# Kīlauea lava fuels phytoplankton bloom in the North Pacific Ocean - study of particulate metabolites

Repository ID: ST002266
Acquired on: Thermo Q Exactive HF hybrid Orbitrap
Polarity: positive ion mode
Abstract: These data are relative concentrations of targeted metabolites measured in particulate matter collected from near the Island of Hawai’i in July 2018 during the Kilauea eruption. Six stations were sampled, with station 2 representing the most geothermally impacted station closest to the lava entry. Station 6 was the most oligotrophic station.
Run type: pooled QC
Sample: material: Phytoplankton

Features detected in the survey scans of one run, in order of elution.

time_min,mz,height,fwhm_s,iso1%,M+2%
1.19,166.9431,7.5e4,117,-,-
1.19,173.9599,4.9e4,8,-,-
1.19,364.8106,4.3e4,3,-,-
1.19,179.0638,3.7e4,3,-,-
1.20,159.9692,5.2e5,165,-,-
1.20,141.9587,4.7e5,172,-,-
1.20,149.9404,3.2e5,143,-,-
1.20,119.0606,2.2e5,3,-,-
1.20,131.9298,1.9e5,132,-,-
1.20,233.1496,1.4e5,5,-,-
1.20,213.9247,1.3e5,8,-,-
1.20,100.5104,1.3e5,115,-,-
1.20,151.9375,1.1e5,81,-,-
1.20,213.9692,8.9e4,54,-,-
1.20,116.9722,8.8e4,129,-,-
1.20,214.2515,8.2e4,8,-,-
1.20,133.9270,6.2e4,53,-,-
1.20,130.0499,4.8e4,6,-,-
1.20,222.0086,4.5e4,9,-,-
1.20,249.9456,4.4e4,6,-,-
1.21,195.9588,1.5e5,67,-,-
1.21,180.1595,1.4e5,3,-,-
1.21,117.0913,1.3e5,3,-,-
1.21,90.9482,1.2e5,141,-,-
1.21,156.1019,7.9e4,3,-,-
1.21,181.0973,6.0e4,2,-,-
1.21,125.9612,5.7e4,40,-,-
1.21,167.0700,4.7e4,5,-,-
1.22,322.1874,1.2e5,3,-,-
1.22,213.2823,6.2e4,9,-,-
1.22,183.9652,4.2e4,17,-,-
1.22,97.0401,3.7e4,5,-,-
1.23,148.9771,5.6e5,164,-,-
1.23,297.1920,1.3e5,3,-,-
1.23,186.9811,8.4e4,142,-,-
1.23,275.0749,7.4e4,2,-,-
1.24,210.0584,4.6e5,253,-,-
1.24,97.0081,6.2e4,129,-,-
1.24,161.9699,4.7e4,8,-,-
1.24,382.8371,4.1e4,5,-,-
1.25,239.1027,6.4e4,3,-,-
1.25,171.0626,6.0e4,5,-,-
1.25,118.9676,3.6e4,3,-,-
1.26,313.2234,1.3e5,3,-,-
1.26,243.1340,4.4e4,7,-,-
1.26,162.0913,4.3e4,6,-,-
1.27,296.6055,1.1e5,3,-,-
1.27,107.9508,5.4e4,14,-,-
1.27,272.9422,3.9e4,2,-,-
1.28,261.1444,4.0e5,6,14,-
1.28,197.1537,4.2e4,7,-,-
1.29,301.1150,3.7e5,5,-,-
1.29,162.0074,1.6e5,170,-,-
1.29,228.6626,7.5e4,3,-,-
1.29,152.0417,6.1e4,18,-,-
1.29,245.0954,4.3e4,17,-,-
1.29,105.0339,3.7e4,6,-,-
1.30,143.1067,2.5e5,4,-,-
1.30,135.0442,5.7e4,33,-,-
1.30,123.0554,5.0e4,17,-,-
1.30,155.9745,4.3e4,8,-,-
1.30,234.8264,3.5e4,4,-,-
1.31,94.5459,2.4e5,12,-,-
1.31,233.9596,4.8e4,26,-,-
1.31,172.1525,4.2e4,5,-,-
1.31,158.1539,4.1e4,8,-,-
1.31,128.0707,4.1e4,3,-,-
1.31,341.1015,4.0e4,3,-,-
1.32,201.1097,2.7e5,5,-,-
1.32,183.1017,1.7e5,20,-,-
1.32,155.1066,1.2e5,75,-,-
1.32,253.1183,8.2e4,2,-,-
1.32,331.0728,4.8e4,10,-,-
1.33,178.1227,2.6e5,6,-,-
1.33,268.1040,2.4e5,3,-,-
1.33,114.9718,2.1e5,155,-,-
1.33,253.1480,1.5e5,4,-,-
1.33,220.0507,6.8e4,65,-,-
1.33,213.1962,6.7e4,2,-,-
1.33,159.5598,5.9e4,10,-,-
1.34,194.1287,5.1e5,3,-,-
1.34,275.1101,3.6e5,4,-,-
1.34,236.9854,1.5e5,130,-,-
1.34,253.1282,1.1e5,3,-,-
1.34,270.1545,1.1e5,4,-,-
1.34,223.1072,1.0e5,2,-,-
1.34,321.1522,9.5e4,4,-,-
1.34,316.1967,8.5e4,5,-,-
1.34,310.1398,7.9e4,2,-,-
1.34,283.1278,6.2e4,6,-,-
1.34,298.1859,5.8e4,3,-,-
1.34,263.0512,4.8e4,8,-,-
1.34,144.1020,4.7e4,4,-,-
1.35,169.0660,8.9e4,30,-,-
1.35,201.1470,7.7e4,2,-,-
1.35,151.0754,5.4e4,145,-,-
1.36,232.1542,1.9e5,5,-,-
1.36,116.0168,7.0e4,2,-,-
1.37,178.0863,3.6e5,3,-,-
1.37,150.0852,2.7e5,4,-,-
